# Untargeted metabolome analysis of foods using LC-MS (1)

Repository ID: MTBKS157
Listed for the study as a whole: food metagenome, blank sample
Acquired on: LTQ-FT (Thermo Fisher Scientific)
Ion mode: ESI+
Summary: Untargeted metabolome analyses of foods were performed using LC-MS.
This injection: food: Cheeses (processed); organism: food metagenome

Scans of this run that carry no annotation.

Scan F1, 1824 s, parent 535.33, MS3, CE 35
(222.2055,0.06) (239.3298,0.31) (240.3214,0.27) (242.2326,0.11) (243.0212,0.07) (257.3119,0.15) (260.2235,0.17) (370.2294,0.14) (371.3038,0.10) (388.3586,0.27) (389.2528,1.00) (390.2856,0.20) (407.1002,0.44) (500.3795,0.07) (517.2611,0.21) (518.4036,0.36)

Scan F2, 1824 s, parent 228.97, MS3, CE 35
(201.1492,1.00)

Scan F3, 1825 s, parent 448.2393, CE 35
(195.0770,0.06) (230.1452,0.61) (317.2357,0.15) (412.1245,0.04) (413.3053,0.05) (430.2870,1.00) (431.3308,0.07)

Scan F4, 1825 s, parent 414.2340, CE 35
(244.1342,1.00)

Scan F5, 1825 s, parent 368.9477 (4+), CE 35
(347.0818,0.46) (356.4087,1.00) (407.2856,0.33) (408.3878,0.05) (485.4764,0.05)

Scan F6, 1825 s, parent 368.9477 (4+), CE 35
(347.1222,0.45) (356.4334,1.00) (407.3022,0.28) (408.3077,0.05) (485.3851,0.04)

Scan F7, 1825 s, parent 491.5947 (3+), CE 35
(226.1891,0.11) (326.1811,0.11) (346.3004,0.10) (376.4379,0.11) (407.3248,0.22) (411.9244,0.82) (435.8705,0.43) (437.5051,0.12) (468.1425,0.44) (479.8442,0.21) (482.5742,0.12) (520.5602,0.14) (534.0571,0.40) (562.5871,0.14) (582.6416,0.25) (589.1495,0.46) (646.7574,1.00) (651.4281,0.36) (652.6685,0.22) (653.5190,0.10) (655.6741,0.28) (822.4897,0.11)

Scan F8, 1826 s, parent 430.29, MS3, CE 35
(201.1408,0.07) (212.3904,0.09) (213.1459,0.36) (230.1173,0.83) (238.1966,0.08) (269.1687,0.12) (282.0711,0.58) (299.2018,0.89) (369.2487,0.18) (370.2621,0.07) (386.1149,0.11) (394.3131,0.05) (395.2161,0.16) (412.2656,0.39) (413.3227,1.00)

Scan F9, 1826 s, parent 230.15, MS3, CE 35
(73.8899,0.09) (119.0238,0.11) (195.0454,0.41) (202.1347,0.05) (212.0376,1.00) (212.9928,0.93)

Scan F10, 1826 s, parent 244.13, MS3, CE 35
(129.9329,0.08) (147.0001,1.00) (226.0617,0.08) (227.1709,0.86)

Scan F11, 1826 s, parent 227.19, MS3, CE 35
(69.7883,0.56) (98.0994,0.37) (198.8140,1.00)

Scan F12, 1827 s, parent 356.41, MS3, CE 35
(297.1056,0.04) (312.6992,0.07) (331.0317,0.96) (332.7190,0.67) (334.2406,0.11) (339.4470,0.04) (340.4067,0.90) (347.0048,1.00) (347.6678,0.08) (350.3201,0.05)
